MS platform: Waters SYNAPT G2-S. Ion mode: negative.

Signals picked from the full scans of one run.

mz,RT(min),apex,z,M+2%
256.119,3.17,1.3e3,-,-
501.142,3.17,1.0e3,-,-
247.061,3.17,7.0e2,-,-
285.006,3.25,2.1e3,-,-
315.053,3.25,2.0e3,-,-
491.153,3.25,1.9e3,-,-
289.038,3.25,1.8e3,-,-
381.116,3.25,1.8e3,-,-
507.148,3.25,1.4e3,-,-
457.073,3.25,1.3e3,-,-
301.165,3.25,1.0e3,-,-
399.147,3.25,7.9e2,-,-
471.146,3.25,4.3e2,-,-
507.113,3.25,4.0e2,-,-
445.170,3.31,1.9e3,-,-
185.118,3.31,1.5e3,-,-
397.149,3.31,1.5e3,-,-
473.106,3.31,1.4e3,-,-
303.054,3.31,9.9e2,-,-
315.180,3.31,5.3e2,-,-
422.114,3.31,4.7e2,-,-
229.108,3.39,1.7e3,-,-
269.101,3.39,1.6e3,-,-
332.116,3.39,1.3e3,-,-
391.101,3.39,1.0e3,-,-
251.090,3.39,9.8e2,-,-
223.060,3.39,5.2e2,-,-
319.077,3.39,3.4e2,-,-
451.159,3.45,1.5e3,-,-
355.049,3.45,1.3e3,-,-
285.041,3.45,8.3e2,-,-
305.102,3.45,6.1e2,-,-
430.215,3.45,4.7e2,-,-
313.037,3.51,1.7e3,-,-
209.081,3.51,8.1e2,-,-
233.082,3.51,7.6e2,-,-
515.210,3.51,7.2e2,-,-
521.164,3.51,7.2e2,-,-
489.099,3.51,3.4e2,-,-
323.059,3.59,2.1e3,-,-
